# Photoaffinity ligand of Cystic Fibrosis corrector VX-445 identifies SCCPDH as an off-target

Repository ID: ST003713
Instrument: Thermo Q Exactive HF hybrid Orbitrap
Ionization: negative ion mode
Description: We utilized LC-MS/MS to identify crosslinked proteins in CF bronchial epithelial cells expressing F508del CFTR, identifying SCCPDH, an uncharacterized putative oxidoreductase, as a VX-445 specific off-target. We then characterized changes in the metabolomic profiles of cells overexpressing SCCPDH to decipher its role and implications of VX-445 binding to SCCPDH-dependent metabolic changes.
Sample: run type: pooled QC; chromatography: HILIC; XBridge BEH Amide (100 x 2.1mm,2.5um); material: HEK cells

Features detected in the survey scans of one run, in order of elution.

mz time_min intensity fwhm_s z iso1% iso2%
551.127 7.32 3.9e4 6 - - -
209.004 7.32 3.7e4 14 - - -
243.924 7.32 3.7e4 11 - - -
301.012 7.32 2.9e4 14 - - -
302.991 7.32 2.9e4 13 - - -
96.970 7.33 1.8e5 12 - - -
290.021 7.33 6.2e4 6 - - -
185.006 7.33 5.9e4 13 - - -
176.997 7.33 4.7e4 13 - - -
381.019 7.33 3.3e4 15 - - -
237.109 7.33 1.0e5 5 - - -
207.947 7.33 5.2e4 11 - - -
403.021 7.33 3.5e4 9 - - -
391.002 7.33 3.3e4 18 - - -
410.087 7.34 1.1e5 7 - - -
304.079 7.34 9.3e4 5 - - -
291.029 7.34 5.5e4 8 - - -
317.007 7.34 4.5e4 15 - - -
116.928 7.34 4.2e4 22 - - -
433.012 7.34 3.2e4 15 - - -
128.996 7.34 3.1e4 15 - - -
465.018 7.34 3.0e4 15 - - -
136.032 7.34 2.9e4 10 - - -
173.093 7.34 2.2e5 5 1 9 -
202.997 7.34 1.0e5 14 - - -
341.004 7.34 5.3e4 16 - - -
334.998 7.34 4.0e4 14 - - -
299.016 7.34 3.8e4 15 - - -
276.992 7.34 3.8e4 14 - - -
226.994 7.35 4.3e4 16 - - -
505.012 7.35 3.2e4 9 - - -
903.967 7.36 9.1e4 6 2 55 -
180.989 7.36 3.2e4 9 - - -
177.033 7.36 5.1e4 6 - - -
203.103 7.36 5.0e4 7 - - -
390.870 7.36 4.9e4 14 - - -
383.015 7.36 3.9e4 15 - - -
349.013 7.36 3.7e4 16 - - -
149.045 7.36 3.3e4 9 - - -
431.016 7.36 3.2e4 15 - - -
351.008 7.37 3.7e4 15 - - -
106.040 7.37 1.3e5 1 - - -
83.025 7.37 3.6e4 3 - - -
903.466 7.38 9.6e4 6 - - -
239.077 7.38 6.7e4 6 - - -
142.050 7.38 3.8e4 6 - - -
116.071 7.38 3.4e4 7 - - -
301.102 7.38 3.3e4 5 - - -
273.017 7.38 4.2e4 14 - - -
194.988 7.38 3.1e4 15 - - -
127.000 7.38 2.9e4 13 - - -
302.073 7.39 1.3e5 6 1 11 -
405.018 7.39 5.0e4 14 - - -
152.996 7.39 3.4e4 16 - - -
277.051 7.40 7.8e4 6 - - -
245.920 7.40 2.9e4 11 - - -
186.038 7.41 1.9e5 13 - - -
217.013 7.41 3.0e4 14 - - -
355.020 7.41 4.0e4 18 - - -
188.981 7.41 3.5e4 16 - - -
105.019 7.41 2.9e4 12 - - -
243.098 7.42 1.9e5 4 1 13 -
260.958 7.42 1.0e5 4 - - -
115.003 7.42 9.8e4 12 - - -
112.040 7.42 6.9e4 6 - - -
217.975 7.42 4.3e4 13 - - -
229.937 7.42 3.0e4 13 - - -
267.010 7.43 4.5e4 15 - - -
216.087 7.43 4.2e4 7 - - -
187.941 7.43 1.3e5 15 - - -
232.931 7.43 6.0e4 14 - - -
191.019 7.44 6.6e4 11 - - -
252.994 7.44 3.8e4 14 - - -
285.001 7.44 4.5e4 15 - - -
321.050 7.45 8.6e4 5 1 11 -
219.955 7.45 6.3e4 7 - - -
190.017 7.45 5.8e4 6 - - -
138.984 7.46 2.0e5 8 - - -
240.051 7.46 1.2e5 6 1 12 -
110.024 7.46 6.1e4 6 - - -
220.988 7.46 3.5e4 13 - - -
347.075 7.46 4.0e4 5 - - -
364.026 7.47 4.7e4 6 - - -
374.094 7.47 4.3e4 4 - - -
357.104 7.47 3.1e4 5 - - -
432.014 7.47 3.4e4 7 - - -
410.032 7.48 7.6e4 8 - - -
462.004 7.49 3.6e4 12 - - -
663.116 7.50 4.7e4 6 1 27 -
440.021 7.52 4.5e4 11 - - -
194.012 7.53 4.2e4 5 - - -
290.088 7.55 5.1e4 8 - - -
211.001 7.57 4.6e4 6 - - -
135.029 7.59 7.3e4 2 - - -
229.083 7.60 4.0e4 5 - - -
162.838 7.64 3.7e4 8 - - -
146.965 7.66 5.4e4 9 - - -
160.841 7.67 3.9e4 8 - - -
377.086 7.70 6.7e4 4 - - -
341.109 7.70 4.1e4 6 1 17 -
387.115 7.72 1.5e5 5 1 16 -
135.029 7.72 1.4e5 3 - - -
213.049 7.72 1.3e5 4 1 9 -
404.105 7.72 8.3e4 4 1 11 -
487.178 7.73 1.4e5 3 1 18 -
265.021 7.73 5.7e4 3 - - -
230.039 7.73 5.0e4 3 - - -
244.986 7.73 3.5e4 5 - - -
381.100 7.73 3.4e4 3 - - -
313.113 7.74 1.8e5 3 1 14 -
331.995 7.74 4.5e4 4 - - -
481.164 7.74 3.7e4 2 - - -
243.039 7.74 3.0e4 4 - - -
291.131 7.75 7.7e4 3 - - -
109.040 7.75 5.1e4 18 - - -
491.120 7.75 3.2e4 3 - - -
432.059 7.75 3.0e4 3 - - -
336.079 7.75 8.8e4 3 - - -
164.038 7.75 3.8e4 6 - - -
101.072 7.75 3.3e4 7 - - -
514.085 7.75 2.9e4 3 - - -
314.097 7.76 1.9e5 3 1 12 -
115.003 7.76 6.2e4 9 - - -
488.162 7.76 1.2e5 4 1 20 -
90.010 7.77 5.6e4 143 - - -
153.000 7.77 3.6e4 9 - - -
307.034 7.77 3.0e4 4 - - -
515.070 7.78 2.9e4 4 - - -
106.040 7.78 1.5e5 1 - - -
346.034 7.78 9.8e4 5 - - -
359.045 7.78 6.1e4 9 - - -
146.058 7.79 6.4e4 3 - - -
145.610 7.79 6.4e4 6 - - -
146.482 7.79 5.5e4 6 - - -
506.098 7.79 5.1e4 7 - - -
317.006 7.79 4.4e4 14 - - -
266.005 7.80 1.3e5 9 - - -
435.040 7.80 5.4e4 7 - - -
338.066 7.80 3.4e4 8 - - -
371.000 7.80 3.2e4 9 - - -
231.931 7.80 2.2e5 19 - - -
170.990 7.80 1.3e5 10 - - -
129.019 7.80 6.2e4 5 - - -
245.971 7.80 5.8e4 9 - - -
452.171 7.80 5.7e4 5 - - -
367.003 7.80 4.3e4 9 - - -
191.019 7.81 1.8e5 10 1 11 -
94.995 7.81 6.5e4 10 - - -
338.026 7.81 5.1e4 10 - - -
267.010 7.81 4.6e4 11 - - -
293.099 7.81 1.5e5 6 1 14 -
118.050 7.81 1.2e5 7 - - -
147.042 7.81 1.2e5 5 - - -
244.023 7.81 9.0e4 7 - - -
358.995 7.81 3.4e4 10 - - -
451.003 7.81 3.0e4 10 - - -
321.066 7.82 9.2e4 7 1 22 -
420.199 7.82 7.9e4 4 1 30 -
484.116 7.82 6.1e4 6 - - -
287.987 7.82 3.7e4 7 - - -
331.055 7.82 3.6e4 5 - - -
353.026 7.82 3.0e4 8 - - -
347.018 7.82 2.2e5 7 1 18 15
202.997 7.82 6.8e4 9 - - -
331.046 7.82 6.4e4 7 - - -
187.941 7.82 5.9e4 19 - - -
185.006 7.82 5.7e4 9 - - -
538.036 7.82 5.0e4 7 1 37 -
240.051 7.82 3.9e4 6 - - -
252.994 7.82 3.7e4 10 - - -
390.870 7.82 3.2e4 5 - - -
232.931 7.82 3.2e4 12 - - -
369.000 7.83 1.2e5 9 - - -
168.027 7.83 7.8e4 11 - - -
74.025 7.83 6.9e4 7 - - -
214.033 7.83 5.5e4 10 - - -
399.009 7.83 3.7e4 13 - - -
346.010 7.83 3.6e4 7 - - -
220.988 7.83 3.4e4 11 - - -
431.015 7.83 3.4e4 9 - - -
481.012 7.84 3.5e4 4 - - -
381.019 7.84 3.3e4 11 - - -
343.995 7.84 3.3e4 4 - - -
316.044 7.84 8.4e4 6 - - -
235.003 7.84 4.8e4 6 - - -
171.006 7.84 4.4e4 7 - - -
188.981 7.84 3.8e4 12 - - -
466.977 7.84 3.2e4 8 - - -
299.016 7.84 3.8e4 12 - - -
516.053 7.85 5.9e4 6 - - -
152.996 7.86 3.6e4 8 - - -
286.974 7.86 1.3e5 9 - - -
285.000 7.86 4.2e4 12 - - -
334.997 7.86 2.9e4 13 - - -
414.078 7.87 1.0e5 4 1 15 -
146.039 7.87 7.4e4 3 - - -
436.060 7.87 3.8e4 5 - - -
491.094 7.88 4.9e4 3 - - -
415.041 7.88 3.5e4 4 - - -
365.004 7.88 3.0e4 11 - - -
243.027 7.89 3.2e4 5 - - -
231.023 7.90 3.8e4 5 - - -
403.149 7.93 8.3e4 5 1 14 -
121.040 7.93 3.1e4 24 - - -
963.486 7.93 3.3e4 7 2 112 -
96.969 7.95 1.5e5 1 - - -
217.083 7.96 4.4e4 5 - - -
354.073 7.96 4.2e4 6 - - -
388.149 7.96 3.0e4 4 - - -
113.035 7.97 4.4e4 5 - - -
370.088 7.97 6.1e4 6 - - -
96.970 7.98 1.6e5 8 - - -
199.033 7.99 3.0e4 6 - - -
195.008 8.00 1.1e5 5 - - -
359.169 8.04 3.3e4 5 - - -
160.841 8.05 3.0e4 9 - - -
132.867 8.07 1.9e5 16 - - -
131.082 8.08 9.6e4 2 - - -
383.114 8.11 7.1e4 6 1 18 -
174.088 8.12 1.2e5 5 1 8 -
131.082 8.12 1.4e5 4 1 6 -
146.965 8.12 5.6e4 9 - - -
203.067 8.12 3.6e4 6 - - -
238.994 8.18 5.3e4 4 - - -
282.036 8.18 4.1e4 3 - - -
343.020 8.19 1.1e5 4 - - -
386.062 8.19 6.8e4 3 1 11 -
543.115 8.20 3.6e4 3 - - -
500.073 8.21 5.3e4 3 1 19 -
686.143 8.22 5.3e4 7 - - -
807.157 8.23 3.1e4 5 - - -
921.247 8.24 2.9e4 4 - - -
302.991 8.25 3.4e4 13 - - -
306.109 8.26 3.3e4 4 - - -
615.158 8.27 1.5e5 5 1 24 -
317.006 8.27 5.2e4 13 - - -
399.009 8.27 3.7e4 14 - - -
231.931 8.27 2.0e5 19 - - -
306.060 8.27 1.5e5 7 - - -
304.758 8.27 7.3e4 2 - - -
307.403 8.27 6.5e4 3 - - -
920.246 8.27 4.3e4 5 - - -
305.981 8.27 3.5e4 3 - - -
431.016 8.28 3.9e4 14 - - -
635.143 8.28 2.0e5 7 1 31 -
447.005 8.28 7.5e4 4 - - -
299.016 8.28 4.4e4 12 - - -
449.006 8.28 3.6e4 14 - - -
942.228 8.28 3.5e4 4 - - -
101.024 8.28 3.1e4 14 - - -
667.081 8.28 6.3e4 7 - - -
455.015 8.28 3.6e4 8 - - -
331.022 8.28 3.2e4 10 - - -
131.045 8.28 3.0e4 9 - - -
383.015 8.28 2.9e4 6 - - -
474.059 8.29 4.0e4 4 - - -
192.023 8.29 3.7e4 5 - - -
481.013 8.29 3.0e4 12 - - -
187.941 8.29 6.1e4 16 - - -
185.006 8.29 4.4e4 9 - - -
334.997 8.29 3.7e4 17 - - -
302.052 8.30 2.1e5 6 1 19 -
404.054 8.30 1.6e5 6 1 17 -
76.520 8.30 1.5e5 7 - - -
106.041 8.30 1.1e5 2 - - -
476.075 8.30 8.3e4 4 - - -
76.522 8.30 7.8e4 7 - - -
228.996 8.30 3.7e4 11 - - -
513.019 8.30 3.1e4 7 - - -
344.033 8.30 2.9e4 4 - - -
359.996 8.31 1.1e5 6 1 30 22
288.066 8.31 8.0e4 6 - - -
267.010 8.31 5.8e4 12 - - -
252.994 8.31 5.2e4 13 - - -
310.999 8.31 3.9e4 6 - - -
394.998 8.31 3.5e4 9 - - -
423.008 8.31 3.1e4 10 - - -
352.073 8.31 2.9e4 5 - - -
168.990 8.31 1.2e5 6 - - -
367.003 8.31 5.0e4 15 - - -
273.092 8.31 4.0e4 6 - - -
254.078 8.31 3.9e4 8 - - -
390.870 8.31 3.8e4 10 - - -
390.029 8.31 3.4e4 6 - - -
330.054 8.31 3.2e4 2 - - -
343.006 8.31 3.2e4 7 - - -
377.007 8.31 2.9e4 10 - - -
167.997 8.32 1.4e5 4 - - -
87.009 8.32 1.2e5 6 - - -
153.000 8.32 8.3e4 8 - - -
700.157 8.32 7.7e4 3 1 47 -
374.114 8.32 6.5e4 3 - - -
118.050 8.32 6.0e4 8 - - -
349.013 8.32 5.2e4 12 - - -
168.981 8.32 5.1e4 7 - - -
117.018 8.32 3.8e4 5 - - -
463.022 8.32 3.7e4 9 - - -
204.033 8.32 3.4e4 3 - - -
194.988 8.32 3.2e4 4 - - -
351.070 8.32 2.1e5 4 - - -
102.056 8.32 9.0e4 5 - - -
166.974 8.32 7.7e4 5 - - -
329.062 8.32 7.2e4 5 - - -
220.988 8.32 5.0e4 11 - - -
173.009 8.32 4.7e4 6 - - -
145.061 8.32 4.6e4 5 - - -
247.093 8.32 4.4e4 4 - - -
655.141 8.32 4.4e4 4 - - -
652.211 8.32 4.4e4 2 - - -
211.006 8.32 4.2e4 8 - - -
371.015 8.32 4.1e4 3 - - -
381.019 8.32 3.8e4 14 - - -
111.008 8.32 3.7e4 5 - - -
136.964 8.32 3.6e4 3 - - -
426.036 8.32 3.0e4 3 - - -
249.055 8.33 1.2e5 3 - - -
675.122 8.33 9.3e4 4 - - -
175.072 8.33 9.2e4 4 - - -
291.049 8.33 7.5e4 4 - - -
273.979 8.33 5.6e4 4 - - -
697.104 8.33 5.3e4 3 - - -
689.063 8.33 3.5e4 6 - - -
201.001 8.33 3.2e4 9 - - -
572.258 8.33 1.1e5 4 - - -
367.105 8.33 8.7e4 5 - - -
235.003 8.33 6.0e4 12 - - -
115.003 8.33 5.4e4 17 - - -
417.000 8.33 4.0e4 7 - - -
216.036 8.33 4.0e4 5 - - -
277.033 8.34 1.6e5 4 - - -
125.024 8.34 6.9e4 6 - - -
261.003 8.34 4.1e4 7 - - -
141.019 8.34 3.9e4 5 - - -
240.051 8.34 3.8e4 6 - - -
120.993 8.34 3.7e4 7 - - -
418.183 8.34 2.1e5 4 1 23 -
217.029 8.34 1.9e5 6 - - -
308.098 8.34 1.0e5 5 1 16 -
185.056 8.34 7.2e4 4 - - -
110.984 8.34 6.0e4 5 - - -
201.135 8.34 4.9e4 5 - - -
99.009 8.34 4.0e4 5 - - -
465.018 8.34 3.5e4 11 - - -
328.990 8.34 3.4e4 7 - - -
188.981 8.34 3.2e4 18 - - -
93.009 8.34 2.9e4 30 - - -
654.143 8.35 1.6e5 4 - - -
229.083 8.35 1.2e5 4 - - -
114.055 8.35 9.3e4 4 - - -
285.000 8.35 6.0e4 12 - - -
116.928 8.35 5.6e4 7 - - -
86.515 8.35 4.6e4 5 - - -
396.046 8.35 3.7e4 5 - - -
94.005 8.35 2.9e4 16 - - -
414.043 8.35 2.1e5 5 1 14 -
518.070 8.35 9.2e4 5 1 22 -
715.102 8.35 7.8e4 5 - - -
536.096 8.35 3.6e4 4 - - -
293.081 8.36 1.9e5 4 1 15 -
135.029 8.36 8.0e4 9 - - -
193.035 8.36 6.5e4 5 - - -
216.099 8.36 5.9e4 3 - - -
195.050 8.36 1.9e5 7 - - -
132.029 8.36 1.5e5 1 - - -
445.981 8.36 4.6e4 6 - - -
466.015 8.36 3.7e4 4 - - -
693.120 8.37 1.6e5 5 1 32 -
233.078 8.37 1.2e5 4 - - -
444.033 8.37 9.8e4 5 1 30 -
242.052 8.37 5.9e4 8 - - -
482.031 8.37 4.6e4 5 - - -
409.067 8.37 4.4e4 4 - - -
387.114 8.37 4.8e4 9 - - -
576.075 8.37 3.1e4 4 - - -
225.019 8.38 3.1e4 4 - - -
630.113 8.41 3.1e4 6 - - -
670.093 8.42 8.5e4 5 1 27 -
647.066 8.44 5.1e4 4 1 22 -
391.016 8.44 5.0e4 6 - - -
133.033 8.45 3.6e4 9 - - -
236.023 8.46 1.1e5 7 1 10 -
146.938 8.46 7.1e4 76 - - -
88.040 8.46 8.5e4 9 - - -
404.053 8.54 3.0e4 10 - - -
421.006 8.55 1.5e5 5 1 11 -
444.033 8.56 7.6e4 10 - - -
595.949 8.56 4.0e4 15 - - -
346.843 8.56 2.9e4 18 - - -
378.013 8.57 5.9e4 13 - - -
693.927 8.57 4.5e4 12 - - -
791.904 8.57 4.4e4 9 - - -
112.985 8.57 2.1e5 2 - - -
280.036 8.58 1.2e5 11 - - -
132.867 8.59 1.5e5 12 - - -
96.960 8.59 5.2e4 4 - - -
96.965 8.59 3.7e4 6 - - -
98.974 8.60 6.2e4 8 - - -
268.983 8.60 3.8e4 11 - - -
158.925 8.61 1.8e5 8 - - -
475.990 8.61 1.4e5 11 - - -
